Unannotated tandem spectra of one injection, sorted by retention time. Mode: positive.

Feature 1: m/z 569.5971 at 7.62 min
353.2040 | 156; 354.1862 | 39; 509.2615 | 999; 510.2622 | 292; 511.2888 | 55

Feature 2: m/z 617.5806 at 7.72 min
181.1016 | 95; 209.1537 | 190; 210.0864 | 22; 293.2349 | 35; 294.0179 | 89
296.1552 | 60; 321.3838 | 69; 322.1381 | 818; 323.1021 | 218; 393.1969 | 270
394.2772 | 72; 409.2240 | 121; 421.1899 | 999; 422.2112 | 155; 570.9812 | 82
588.9008 | 25; 590.2332 | 26

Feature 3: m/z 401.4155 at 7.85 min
239.1022 | 59; 241.1171 | 66; 255.1599 | 59; 257.1981 | 107; 267.1575 | 60
268.1833 | 80; 287.1379 | 62; 289.1281 | 58; 295.1335 | 85; 313.1568 | 113
339.2076 | 748; 340.1459 | 97; 347.1518 | 81; 365.1379 | 198; 371.2449 | 192
372.2162 | 72; 383.2104 | 999; 384.1980 | 275

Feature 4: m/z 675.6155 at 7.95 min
528.3813 | 78; 585.3534 | 208; 586.1608 | 58; 586.3809 | 55; 603.3332 | 93
613.3350 | 131; 629.3950 | 125; 630.3655 | 55; 631.3426 | 999; 632.3107 | 335
633.2610 | 66; 639.3090 | 113; 647.3654 | 108; 655.3770 | 47; 656.2223 | 61
657.3254 | 710; 658.3083 | 292; 659.3118 | 72

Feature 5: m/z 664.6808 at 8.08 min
266.1188 | 31; 351.1523 | 48; 353.0984 | 31; 421.1784 | 49; 422.1248 | 21
485.1943 | 215; 486.1755 | 73; 535.2183 | 53; 553.2087 | 999; 554.2300 | 260
555.2419 | 60; 596.2189 | 191; 597.2135 | 51

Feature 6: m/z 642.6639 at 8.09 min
314.1288 | 163; 314.3084 | 59; 315.1865 | 72; 333.2092 | 44; 356.2751 | 50
362.1469 | 37; 399.1154 | 38; 409.3054 | 41; 417.1956 | 82; 546.2061 | 43
556.2452 | 320; 557.1682 | 91; 558.2349 | 40; 574.2129 | 999; 575.2668 | 432
624.2922 | 829; 625.3018 | 243; 626.3112 | 35

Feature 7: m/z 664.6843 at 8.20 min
310.0242 | 44; 421.1169 | 31; 422.2236 | 23; 463.2385 | 37; 485.1906 | 208
486.2018 | 55; 535.1559 | 43; 536.2538 | 26; 551.3054 | 24; 552.2174 | 61
553.2505 | 999; 554.2484 | 304; 555.2470 | 45; 596.2010 | 108; 597.2103 | 33
645.3218 | 61; 646.3076 | 50; 647.3321 | 36

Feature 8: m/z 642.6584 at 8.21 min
314.1994 | 103; 315.1891 | 41; 355.2000 | 41; 399.2080 | 68; 427.2006 | 55
458.1805 | 53; 513.3496 | 48; 546.2947 | 46; 556.2699 | 236; 557.2424 | 113
573.1836 | 43; 574.2587 | 999; 575.2557 | 467; 576.1985 | 85; 623.2213 | 65
624.2877 | 737; 625.2254 | 322; 626.2515 | 56

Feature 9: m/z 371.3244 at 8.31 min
209.0983 | 64; 223.1140 | 93; 237.1249 | 67; 239.1297 | 123; 241.1343 | 116
255.1466 | 110; 257.1769 | 56; 259.1429 | 62; 269.1294 | 61; 273.1619 | 69
279.1626 | 88; 281.2070 | 70; 323.1673 | 104; 325.2040 | 62; 335.2153 | 157
341.1955 | 111; 353.2111 | 999; 354.1962 | 219

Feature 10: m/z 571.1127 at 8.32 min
353.1513 | 54; 485.1922 | 169; 496.9885 | 70; 509.3145 | 341; 510.2615 | 65
510.9956 | 204; 512.0396 | 158; 525.0266 | 56; 528.0017 | 54; 539.0487 | 209
540.0116 | 141; 541.0027 | 86; 552.9255 | 141; 554.1735 | 118; 555.0061 | 53
555.9620 | 999; 556.9263 | 239; 557.9625 | 59

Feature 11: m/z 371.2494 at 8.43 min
185.1255 | 122; 223.1509 | 185; 227.1385 | 169; 239.1160 | 158; 241.1324 | 413
243.1833 | 255; 249.1348 | 131; 255.1234 | 225; 257.1426 | 115; 267.1471 | 310
277.1561 | 125; 323.2238 | 140; 333.1754 | 239; 335.1821 | 162; 341.2226 | 211
351.2209 | 999; 352.1577 | 243; 353.2355 | 718

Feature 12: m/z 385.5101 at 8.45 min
201.1208 | 69; 223.1198 | 96; 225.1457 | 85; 235.1315 | 67; 237.1264 | 71
239.1444 | 75; 241.1364 | 133; 243.1427 | 82; 253.1619 | 114; 255.1425 | 96
257.1290 | 73; 259.2147 | 89; 271.1225 | 113; 273.1788 | 116; 349.1730 | 172
355.2436 | 121; 367.2260 | 999; 368.2147 | 306

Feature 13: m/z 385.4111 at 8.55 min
211.1412 | 49; 225.1506 | 55; 241.1491 | 98; 253.1274 | 95; 255.1016 | 54
257.1291 | 84; 259.1093 | 74; 271.1582 | 44; 291.1205 | 54; 327.1830 | 49
337.2205 | 49; 339.3090 | 46; 349.2209 | 207; 350.2424 | 52; 355.2296 | 64
367.1704 | 999; 368.1762 | 243; 369.2126 | 48

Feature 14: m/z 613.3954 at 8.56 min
279.0544 | 66; 308.0917 | 76; 351.0768 | 60; 354.1454 | 131; 355.2368 | 89
390.2044 | 85; 407.1664 | 155; 466.2903 | 363; 467.2438 | 654; 483.1584 | 71
485.2588 | 806; 486.2809 | 107; 568.3018 | 999; 569.2953 | 418; 594.1101 | 76
595.2883 | 65; 596.2258 | 860; 597.2244 | 290

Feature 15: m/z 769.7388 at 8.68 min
223.1141 | 83; 241.1967 | 93; 255.1354 | 100; 275.1966 | 82; 331.1889 | 81
349.2196 | 197; 351.2259 | 81; 355.2717 | 87; 367.2680 | 699; 368.2665 | 176
369.2279 | 137; 383.2688 | 175; 385.2543 | 340; 386.2324 | 87; 401.2174 | 127
733.4651 | 224; 751.4730 | 999; 752.4266 | 532

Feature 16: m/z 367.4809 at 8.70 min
209.1335 | 175; 223.1307 | 346; 235.1324 | 309; 239.1481 | 162; 241.1195 | 275
249.1614 | 207; 251.1055 | 141; 253.1684 | 255; 257.0909 | 150; 275.1766 | 146
291.2286 | 149; 293.1723 | 186; 295.1789 | 150; 309.2253 | 198; 331.2202 | 157
339.1751 | 151; 349.1982 | 999; 350.2384 | 184

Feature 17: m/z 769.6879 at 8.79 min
223.0489 | 87; 249.1431 | 67; 307.3312 | 79; 309.1676 | 73; 349.1739 | 191
351.1686 | 101; 365.2163 | 130; 367.2680 | 648; 368.2048 | 148; 383.2751 | 90
385.2755 | 333; 386.2905 | 138; 657.2413 | 88; 671.4135 | 106; 733.4440 | 107
734.4768 | 112; 751.4816 | 999; 752.4481 | 644

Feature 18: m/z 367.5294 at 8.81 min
197.0682 | 234; 209.0802 | 199; 221.1468 | 200; 235.1550 | 274; 241.1848 | 656
249.1152 | 204; 251.1045 | 232; 253.0652 | 319; 259.1107 | 363; 277.1729 | 223
279.1419 | 274; 291.1342 | 210; 293.2318 | 208; 309.2217 | 331; 331.3165 | 192
339.2207 | 328; 349.1932 | 999; 350.2051 | 214

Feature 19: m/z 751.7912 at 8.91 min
223.1451 | 82; 225.1358 | 92; 241.1613 | 83; 255.1387 | 87; 277.2397 | 71
309.1580 | 71; 347.2615 | 127; 349.2350 | 267; 351.2410 | 84; 365.1968 | 145
367.2292 | 537; 369.2632 | 71; 383.2199 | 150; 385.2450 | 232; 687.3093 | 109
715.4800 | 159; 733.4611 | 999; 734.4269 | 308

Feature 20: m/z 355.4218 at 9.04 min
189.1890 | 131; 229.1637 | 81; 239.1059 | 172; 241.1208 | 153; 253.1828 | 151
255.1674 | 91; 257.1780 | 95; 259.1295 | 88; 271.1420 | 133; 283.1465 | 117
285.1556 | 85; 295.1501 | 115; 309.2268 | 86; 311.1267 | 83; 313.2025 | 172
319.1802 | 167; 337.2061 | 999; 338.2184 | 85

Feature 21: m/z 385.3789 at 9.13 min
213.1330 | 67; 223.1373 | 75; 239.1824 | 74; 241.1277 | 153; 243.1579 | 95
247.1327 | 60; 253.1395 | 117; 255.1929 | 127; 257.1319 | 99; 259.1234 | 104
271.1149 | 114; 273.1671 | 80; 309.1832 | 73; 337.2407 | 65; 349.2050 | 178
355.2496 | 74; 367.2112 | 999; 368.2104 | 290

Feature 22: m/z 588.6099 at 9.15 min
314.1942 | 362; 315.1698 | 129; 390.2235 | 206; 412.2577 | 91; 442.2789 | 87
443.3091 | 189; 458.2577 | 179; 461.2711 | 243; 462.3575 | 92; 501.2345 | 207
519.2421 | 197; 544.2686 | 418; 545.3330 | 201; 569.2766 | 999; 570.2710 | 497
571.2684 | 173; 572.2644 | 462; 573.2609 | 140

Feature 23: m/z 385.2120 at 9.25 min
235.1006 | 87; 237.1636 | 87; 241.1061 | 120; 253.1478 | 160; 255.1359 | 110
257.1466 | 86; 259.1526 | 102; 273.1932 | 90; 293.1725 | 131; 309.1887 | 100
311.1983 | 232; 337.2205 | 96; 349.2280 | 221; 355.2162 | 97; 365.2328 | 545
366.2406 | 144; 367.2220 | 999; 368.2077 | 167

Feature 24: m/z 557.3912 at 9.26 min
511.0204 | 30; 513.1428 | 67; 514.2870 | 23; 524.0325 | 28; 525.0154 | 434
526.0273 | 319; 527.0956 | 72; 528.0074 | 20; 539.0113 | 999; 540.0540 | 410
541.0057 | 64

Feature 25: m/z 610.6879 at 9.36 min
314.1656 | 175; 315.1779 | 45; 367.1827 | 34; 395.1682 | 84; 407.2658 | 123
413.2339 | 80; 425.2416 | 158; 463.2582 | 102; 464.3230 | 37; 481.2972 | 143
482.2511 | 42; 524.2268 | 115; 525.2670 | 64; 542.2684 | 170; 543.2704 | 40
548.3552 | 50; 592.2988 | 999; 593.2896 | 445

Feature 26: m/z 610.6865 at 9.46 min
198.1279 | 32; 297.1124 | 38; 314.2046 | 172; 367.1904 | 36; 395.2117 | 78
407.2230 | 97; 413.2029 | 69; 425.2595 | 220; 463.2811 | 86; 464.2370 | 36
481.2722 | 137; 524.2933 | 120; 525.2205 | 52; 542.2316 | 192; 543.1866 | 32
592.3108 | 999; 593.2734 | 350; 594.2744 | 35

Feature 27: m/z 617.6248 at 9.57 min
214.1064 | 135; 232.1098 | 377; 261.2100 | 523; 283.0368 | 133; 317.1884 | 235
335.2820 | 142; 358.2072 | 132; 360.2433 | 58; 370.3115 | 64; 377.0925 | 113
377.2574 | 63; 386.2246 | 265; 453.2006 | 76; 471.3157 | 295; 599.2819 | 452
600.2670 | 999; 601.2481 | 311; 602.2259 | 87

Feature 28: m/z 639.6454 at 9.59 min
279.1329 | 89; 382.2982 | 98; 405.1726 | 137; 407.2518 | 106; 409.2787 | 101
492.2771 | 94; 493.2932 | 495; 494.3020 | 235; 495.2971 | 459; 511.2760 | 696
512.2854 | 256; 513.2947 | 958; 594.3000 | 811; 595.3733 | 275; 596.3097 | 999
622.2669 | 882; 623.2260 | 296; 624.2885 | 662

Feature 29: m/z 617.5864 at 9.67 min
232.1359 | 208; 261.2342 | 278; 283.1708 | 92; 329.1562 | 110; 386.2230 | 104
401.1893 | 177; 434.2241 | 158; 471.3088 | 106; 503.3128 | 110; 521.2434 | 488
529.1515 | 130; 548.2917 | 175; 574.3322 | 155; 583.2910 | 109; 599.3195 | 145
600.2712 | 581; 601.2592 | 999; 602.2562 | 222

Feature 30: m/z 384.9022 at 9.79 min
201.1259 | 74; 223.1131 | 73; 225.1130 | 84; 239.1207 | 87; 241.1514 | 105
243.1456 | 88; 253.1780 | 140; 255.1237 | 120; 259.1508 | 94; 273.1217 | 91
309.1574 | 115; 337.1815 | 86; 339.2266 | 70; 349.1972 | 219; 355.2772 | 85
365.2511 | 154; 367.2342 | 999; 368.1846 | 139

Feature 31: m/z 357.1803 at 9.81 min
225.1786 | 153; 227.1306 | 94; 229.1935 | 90; 235.0638 | 147; 239.1171 | 118
241.1030 | 289; 243.1433 | 134; 253.1256 | 110; 255.1011 | 145; 257.1562 | 117
267.0682 | 138; 295.2009 | 120; 297.1685 | 89; 313.1555 | 87; 319.2392 | 181
337.2263 | 999; 338.1851 | 280; 339.2131 | 231

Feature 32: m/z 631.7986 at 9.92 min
214.0854 | 100; 232.0525 | 222; 275.1782 | 317; 276.1965 | 106; 283.1266 | 96
313.2252 | 139; 331.2629 | 193; 349.2715 | 95; 382.2231 | 91; 400.2397 | 230
467.2948 | 92; 485.3831 | 190; 521.2355 | 82; 596.2704 | 111; 613.3237 | 316
614.3055 | 999; 615.2861 | 291; 616.2861 | 96

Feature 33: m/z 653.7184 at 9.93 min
349.0976 | 106; 360.1424 | 87; 396.2926 | 112; 405.1569 | 131; 423.3352 | 73
506.3334 | 86; 507.2790 | 366; 508.2936 | 205; 509.2715 | 184; 525.2643 | 584
526.2813 | 274; 527.3248 | 557; 608.3289 | 999; 609.2845 | 292; 610.3394 | 721
636.2817 | 796; 637.3245 | 314; 638.3516 | 377

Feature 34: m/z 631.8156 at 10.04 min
214.1026 | 57; 232.1120 | 175; 275.2174 | 196; 317.1666 | 65; 331.2449 | 47
337.0990 | 49; 400.2461 | 85; 402.2495 | 51; 471.2634 | 54; 485.2306 | 78
503.2162 | 92; 521.2532 | 999; 522.2744 | 356; 612.3250 | 51; 613.3173 | 148
614.3004 | 304; 615.3472 | 155; 616.3373 | 60

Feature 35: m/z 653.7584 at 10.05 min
405.1728 | 117; 441.3073 | 103; 507.3586 | 461; 508.3055 | 199; 509.3452 | 326
511.2577 | 100; 525.3059 | 599; 526.3646 | 208; 527.3298 | 474; 538.3008 | 99
566.2561 | 93; 608.2783 | 669; 609.3376 | 336; 610.3070 | 999; 611.2964 | 153
636.2700 | 641; 637.3036 | 280; 638.2932 | 515

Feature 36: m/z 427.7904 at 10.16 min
161.0568 | 128; 163.0939 | 31; 175.0584 | 45; 176.0789 | 427; 216.1442 | 41
241.1954 | 41; 246.1115 | 49; 247.1591 | 999; 312.2124 | 56; 340.1945 | 86
349.2311 | 95; 367.2443 | 209; 368.2134 | 74; 383.2425 | 117; 384.2730 | 32
408.2533 | 62; 409.2861 | 195; 411.2419 | 96

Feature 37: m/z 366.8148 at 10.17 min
171.0987 | 100; 173.1304 | 100; 199.1315 | 275; 211.1284 | 65; 219.0693 | 90
223.1362 | 152; 225.1909 | 69; 251.1496 | 89; 273.1871 | 147; 277.1933 | 65
289.1461 | 79; 291.1652 | 999; 292.1294 | 301; 297.1354 | 334; 309.1379 | 188
319.1677 | 83; 347.2025 | 193; 349.1813 | 106

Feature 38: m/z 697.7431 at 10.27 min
433.1297 | 105; 465.2555 | 92; 550.3014 | 185; 551.2794 | 582; 552.3450 | 231
553.2964 | 148; 569.3011 | 999; 570.3634 | 279; 571.3149 | 261; 652.3463 | 930
653.3386 | 575; 654.3584 | 357; 662.2425 | 113; 664.3619 | 98; 669.4210 | 153
679.3905 | 414; 680.3462 | 701; 681.3560 | 315

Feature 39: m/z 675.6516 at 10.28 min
214.0670 | 34; 232.1218 | 76; 357.2230 | 29; 375.2004 | 33; 446.2807 | 27
511.3428 | 32; 546.2911 | 26; 632.3077 | 25; 639.3441 | 34; 640.2794 | 83
640.4456 | 31; 641.2737 | 36; 647.3781 | 26; 657.3618 | 999; 658.3551 | 546
659.3434 | 241; 660.1547 | 23; 660.4576 | 43

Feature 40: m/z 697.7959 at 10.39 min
307.0752 | 109; 324.0908 | 108; 433.1284 | 371; 435.1733 | 999; 551.3582 | 189
552.3287 | 103; 553.3591 | 93; 569.3386 | 262; 570.3010 | 127; 571.2668 | 156
652.3772 | 380; 653.3683 | 200; 654.3251 | 185; 678.3239 | 86; 679.3557 | 158
680.3521 | 230; 681.3354 | 227; 682.3843 | 98

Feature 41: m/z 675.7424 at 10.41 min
214.0004 | 45; 232.0762 | 44; 303.1584 | 48; 426.3116 | 85; 444.2818 | 110
511.2447 | 43; 549.2640 | 47; 555.1722 | 48; 563.1549 | 43; 613.3292 | 72
631.2983 | 90; 639.2957 | 71; 640.3345 | 72; 647.3120 | 63; 656.3056 | 86
657.3400 | 999; 658.3276 | 978; 659.3187 | 177

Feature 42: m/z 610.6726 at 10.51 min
191.1640 | 91; 220.0576 | 103; 299.1087 | 595; 311.0743 | 570; 338.1888 | 119
356.2183 | 764; 357.1848 | 134; 367.1278 | 999; 368.1567 | 189; 463.2936 | 146
464.2891 | 158; 524.2269 | 105; 525.2218 | 102; 542.2766 | 433; 543.1862 | 101
592.2704 | 559; 593.2589 | 464; 594.2999 | 128

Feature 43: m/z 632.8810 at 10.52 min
218.0862 | 41; 295.0830 | 70; 308.0943 | 137; 336.1545 | 427; 337.0620 | 99
421.1958 | 134; 435.1771 | 43; 448.1037 | 54; 449.2459 | 77; 503.3165 | 51
521.2623 | 999; 522.2780 | 227; 549.2063 | 137; 550.2904 | 54; 588.2722 | 136
590.2146 | 70; 614.3151 | 139; 615.3557 | 74

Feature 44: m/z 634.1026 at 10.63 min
196.1028 | 33; 208.1137 | 27; 218.0770 | 176; 236.0710 | 33; 308.1704 | 392
309.1208 | 44; 336.1245 | 975; 337.1028 | 162; 338.2502 | 38; 354.1446 | 51
421.1863 | 466; 422.1883 | 81; 449.2122 | 196; 521.2360 | 999; 522.2593 | 276
523.1545 | 33; 549.2385 | 478; 550.2579 | 113

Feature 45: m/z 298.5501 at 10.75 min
121.0217 | 328; 138.8968 | 224; 146.9267 | 141; 147.1521 | 198; 154.9593 | 902
158.1781 | 361; 163.2070 | 176; 169.0809 | 302; 221.0219 | 201; 223.2094 | 893
243.2094 | 225; 252.0842 | 227; 255.1154 | 999; 269.3026 | 274; 270.2090 | 231
278.9909 | 326; 280.2411 | 469; 282.2717 | 358

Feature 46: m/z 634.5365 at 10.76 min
218.0592 | 94; 219.0967 | 45; 308.1106 | 340; 309.1003 | 48; 326.1474 | 90
336.1548 | 400; 337.1018 | 57; 421.1477 | 161; 422.1958 | 45; 429.1302 | 33
449.1994 | 130; 507.2417 | 29; 521.2264 | 999; 522.3418 | 263; 523.2866 | 75
549.2330 | 156; 617.3074 | 110; 618.3013 | 66

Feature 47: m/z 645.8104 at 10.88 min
200.0689 | 85; 218.1084 | 207; 269.1046 | 151; 303.2827 | 425; 304.2559 | 104
359.2889 | 216; 363.1544 | 89; 377.2577 | 124; 400.3043 | 95; 410.2843 | 87
428.3299 | 273; 481.3175 | 94; 499.2899 | 136; 610.3180 | 119; 627.3401 | 441
628.3443 | 999; 629.2940 | 316; 630.2935 | 75

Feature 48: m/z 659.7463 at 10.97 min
232.0910 | 247; 283.0562 | 131; 301.1676 | 70; 303.2611 | 424; 304.2754 | 97
359.3084 | 191; 377.3058 | 135; 400.2589 | 136; 428.3485 | 226; 429.3016 | 70
451.1711 | 67; 495.3077 | 92; 513.3551 | 204; 514.3577 | 89; 624.3874 | 145
641.4073 | 396; 642.3625 | 999; 643.3128 | 280

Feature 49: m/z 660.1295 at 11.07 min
214.1133 | 313; 232.0691 | 688; 303.2881 | 624; 304.1606 | 163; 336.1468 | 573
359.1993 | 229; 377.2505 | 165; 402.3232 | 361; 430.2861 | 379; 449.1941 | 194
513.3007 | 171; 515.3545 | 216; 549.2407 | 289; 626.3138 | 194; 641.3172 | 377
642.3278 | 999; 643.3967 | 308; 644.3403 | 533

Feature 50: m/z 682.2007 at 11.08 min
407.1409 | 119; 424.3032 | 148; 470.3098 | 93; 535.3433 | 105; 536.3464 | 235
537.3053 | 387; 553.3492 | 245; 554.3441 | 103; 555.3217 | 610; 556.3811 | 260
636.3047 | 274; 637.3604 | 173; 638.3754 | 999; 639.3815 | 375; 664.3308 | 295
665.2996 | 100; 666.3383 | 544; 667.3815 | 187

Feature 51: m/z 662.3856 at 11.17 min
218.1092 | 130; 236.0977 | 24; 336.1394 | 999; 337.1448 | 149; 338.1919 | 51
354.1146 | 106; 355.1612 | 23; 449.1956 | 312; 450.1971 | 78; 467.2391 | 21
549.2565 | 941; 550.2441 | 262

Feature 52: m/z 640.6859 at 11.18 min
186.1095 | 75; 187.1572 | 30; 196.1198 | 999; 197.1282 | 80; 214.1191 | 566
215.1312 | 36; 314.0944 | 38; 427.2782 | 350; 428.2774 | 81; 445.0134 | 26
445.2278 | 28; 527.2764 | 490; 528.2909 | 225; 529.2571 | 27; 612.0248 | 51
612.3642 | 101; 613.0688 | 23; 613.2612 | 28

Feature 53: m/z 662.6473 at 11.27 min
218.0918 | 159; 219.0801 | 23; 236.0336 | 22; 336.1392 | 999; 337.1338 | 191
338.1461 | 33; 354.1315 | 92; 449.2383 | 369; 450.2668 | 57; 451.2525 | 21
467.2291 | 24; 549.2820 | 995; 550.2263 | 195; 551.3256 | 37

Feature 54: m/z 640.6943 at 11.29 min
186.0596 | 56; 196.1349 | 999; 197.0859 | 71; 197.2084 | 21; 214.1027 | 513
215.0834 | 74; 314.1902 | 58; 427.2182 | 232; 428.1986 | 36; 445.2769 | 30
527.2346 | 360; 528.2659 | 114; 612.2717 | 168

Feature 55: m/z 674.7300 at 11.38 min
247.0924 | 719; 270.1264 | 119; 298.0570 | 108; 303.2668 | 782; 304.2614 | 205
341.3221 | 167; 359.3062 | 380; 377.3276 | 259; 428.3385 | 437; 495.3047 | 295
496.2961 | 102; 513.3015 | 720; 514.3291 | 190; 520.3353 | 182; 628.3398 | 142
638.3801 | 129; 656.3435 | 999; 657.3782 | 341

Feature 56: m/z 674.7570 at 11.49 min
247.0873 | 492; 298.0862 | 107; 303.2698 | 582; 304.2780 | 113; 341.2766 | 100
359.2767 | 203; 360.2844 | 103; 377.2818 | 175; 400.2560 | 114; 410.2666 | 101
428.2966 | 397; 495.2929 | 139; 513.3098 | 495; 520.3237 | 156; 628.3934 | 145
638.3128 | 108; 656.3292 | 999; 657.3723 | 335

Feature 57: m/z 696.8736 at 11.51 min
269.0577 | 74; 338.0831 | 85; 364.0894 | 65; 366.0402 | 54; 420.1866 | 124
465.3963 | 59; 535.3331 | 162; 536.2763 | 88; 553.3314 | 999; 554.3026 | 479
555.3655 | 440; 569.3733 | 56; 581.2809 | 85; 651.3273 | 58; 652.4036 | 160
668.3140 | 67; 678.3411 | 129; 680.3276 | 68

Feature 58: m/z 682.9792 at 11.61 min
277.1113 | 25; 279.0896 | 36; 324.1694 | 26; 350.1297 | 36; 399.3323 | 33
406.1607 | 67; 408.2143 | 42; 424.2679 | 29; 468.3394 | 25; 470.3932 | 36
535.3324 | 43; 552.5071 | 25; 553.3729 | 999; 554.3530 | 341; 555.3322 | 644
556.3649 | 127; 567.3889 | 41; 664.3232 | 23

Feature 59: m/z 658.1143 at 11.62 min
196.1387 | 22; 638.4158 | 48; 639.5203 | 22; 640.3126 | 999; 641.3018 | 411
642.3106 | 100

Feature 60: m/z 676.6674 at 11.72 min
196.0843 | 25; 218.0513 | 104; 232.0650 | 66; 336.1366 | 859; 337.1311 | 144
338.1461 | 34; 350.1603 | 583; 351.1396 | 73; 354.1126 | 71; 368.2727 | 38
449.2032 | 152; 463.2569 | 286; 464.2354 | 70; 549.2466 | 381; 550.2794 | 70
563.2872 | 999; 564.2688 | 276; 565.2316 | 55

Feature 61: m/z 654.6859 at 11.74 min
196.1294 | 714; 197.1221 | 85; 200.1591 | 59; 210.1328 | 999; 211.1263 | 58
214.1388 | 565; 228.1469 | 260; 314.2089 | 69; 427.2328 | 83; 441.2624 | 298
442.2490 | 75; 445.2597 | 41; 527.2502 | 236; 528.2217 | 87; 541.2812 | 369
542.2680 | 179; 626.2849 | 279; 627.3497 | 61

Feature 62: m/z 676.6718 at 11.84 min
218.1329 | 110; 232.1054 | 84; 236.1264 | 35; 336.1599 | 870; 337.1880 | 132
338.1795 | 53; 350.1643 | 546; 351.1752 | 169; 354.1755 | 90; 368.1750 | 66
449.1920 | 80; 463.2534 | 301; 464.2850 | 65; 549.2336 | 421; 550.2017 | 111
563.2518 | 999; 564.2516 | 243; 565.2626 | 26

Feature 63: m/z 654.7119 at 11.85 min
186.1065 | 93; 196.1084 | 999; 197.0992 | 136; 210.1230 | 856; 211.1882 | 149
214.0921 | 548; 228.1179 | 188; 313.9733 | 61; 427.1834 | 272; 441.2654 | 249
442.2891 | 62; 527.2667 | 416; 528.2273 | 94; 541.2751 | 480; 542.1977 | 88
626.1207 | 96; 626.3602 | 205; 627.2646 | 84

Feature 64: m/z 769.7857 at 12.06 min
237.1412 | 95; 239.1932 | 86; 349.2238 | 139; 365.2312 | 95; 367.2163 | 559
369.2793 | 95; 383.1281 | 161; 384.2439 | 90; 385.2929 | 120; 721.0754 | 83
721.3293 | 136; 723.4561 | 79; 733.4921 | 318; 734.4363 | 90; 749.3936 | 198
750.4527 | 130; 751.4886 | 999; 752.4548 | 427

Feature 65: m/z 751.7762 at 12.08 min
223.1100 | 132; 225.0577 | 141; 239.1526 | 121; 273.1642 | 149; 287.0975 | 116
365.1808 | 245; 367.1811 | 368; 385.2629 | 134; 625.3150 | 214; 709.3481 | 542
710.3605 | 241; 711.3222 | 353; 715.4301 | 168; 731.3835 | 264; 732.4561 | 358
733.3714 | 999; 733.4966 | 238; 734.4762 | 486

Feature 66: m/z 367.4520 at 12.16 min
171.1114 | 89; 173.0985 | 186; 197.0789 | 64; 201.1756 | 168; 211.1880 | 70
223.0981 | 92; 225.1446 | 191; 237.1314 | 81; 239.1453 | 61; 257.1267 | 69
259.2186 | 62; 275.1759 | 67; 293.1879 | 999; 294.1624 | 286; 311.2285 | 92
321.2268 | 120; 349.2222 | 430; 350.2024 | 103

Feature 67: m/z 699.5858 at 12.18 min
196.0676 | 77; 210.1067 | 78; 211.1195 | 26; 214.1478 | 35; 228.1261 | 32
541.2765 | 54; 554.3722 | 25; 569.4463 | 61; 570.4666 | 27; 626.3226 | 49
637.2868 | 24; 652.4399 | 43; 654.3391 | 999; 655.3134 | 237; 679.4192 | 22
680.4713 | 113; 681.4036 | 32; 682.3621 | 32

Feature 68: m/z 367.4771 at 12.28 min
171.1184 | 134; 173.1627 | 156; 185.1056 | 175; 201.1492 | 186; 213.0840 | 94
223.1076 | 103; 225.1769 | 129; 237.1371 | 182; 239.1319 | 98; 241.1169 | 106
259.1779 | 146; 275.1592 | 127; 291.1622 | 138; 293.1805 | 999; 294.2017 | 195
311.1605 | 162; 349.2352 | 454; 350.1863 | 125

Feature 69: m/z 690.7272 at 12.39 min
218.0889 | 69; 232.0934 | 191; 250.1956 | 27; 336.1388 | 410; 337.1638 | 90
350.1724 | 999; 351.1746 | 215; 354.1621 | 26; 364.1415 | 70; 368.1756 | 90
463.2480 | 359; 464.2165 | 67; 477.2766 | 111; 495.2804 | 27; 563.2514 | 840
564.2559 | 225; 577.2817 | 724; 578.2818 | 155

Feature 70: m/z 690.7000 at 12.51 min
218.0873 | 32; 232.1004 | 158; 250.1137 | 51; 336.1484 | 444; 337.1655 | 84
350.1602 | 999; 351.2034 | 204; 352.1690 | 33; 354.1628 | 48; 364.1856 | 47
368.1960 | 97; 463.2541 | 325; 464.2788 | 33; 477.2654 | 118; 563.2653 | 793
564.2697 | 171; 577.3041 | 651; 578.2701 | 156

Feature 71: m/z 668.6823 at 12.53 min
196.1108 | 361; 200.0592 | 115; 210.1106 | 999; 211.0845 | 144; 214.0851 | 111
228.1199 | 270; 337.1496 | 154; 339.0770 | 45; 441.1710 | 233; 455.2360 | 217
541.2478 | 359; 542.2604 | 178; 555.2466 | 97; 556.3357 | 81; 557.3187 | 59
624.3970 | 77; 640.2855 | 224; 650.6334 | 65

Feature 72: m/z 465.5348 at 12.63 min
131.0217 | 113; 239.0247 | 189; 265.2422 | 107; 283.1413 | 220; 333.0139 | 129
349.2145 | 116; 351.2408 | 119; 353.1505 | 329; 355.0955 | 128; 403.3268 | 192
421.1753 | 370; 421.3458 | 180; 422.2758 | 152; 441.7754 | 122; 446.2346 | 130
447.2640 | 999; 448.2978 | 433; 449.1943 | 131

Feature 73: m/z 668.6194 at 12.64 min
196.1037 | 208; 210.1198 | 999; 211.1088 | 100; 214.0792 | 232; 228.1001 | 373
365.3022 | 102; 377.2749 | 392; 395.1859 | 249; 441.2333 | 171; 455.3200 | 106
541.3104 | 412; 542.3069 | 183; 555.2852 | 146; 624.4014 | 230; 649.4439 | 144
650.6511 | 326; 651.6719 | 181; 652.3676 | 104

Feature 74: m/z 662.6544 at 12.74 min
335.2086 | 78; 336.2102 | 134; 348.1866 | 311; 434.2361 | 547; 435.2895 | 125
449.2451 | 125; 462.2516 | 999; 463.2397 | 220; 477.2248 | 85; 530.3156 | 246
531.2711 | 73; 548.3080 | 864; 549.2802 | 312; 550.2823 | 60; 563.2281 | 109
576.2482 | 807; 577.2866 | 250; 634.3194 | 176

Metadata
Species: Fungi
Mass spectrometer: amaZon X
Preparation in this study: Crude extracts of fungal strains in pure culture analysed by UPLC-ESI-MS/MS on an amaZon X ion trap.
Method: UPLC-ESI-MS/MS, amaZon X
Material: crude extract of pure fungal culture
Setting: root endosphere isolate
Dataset: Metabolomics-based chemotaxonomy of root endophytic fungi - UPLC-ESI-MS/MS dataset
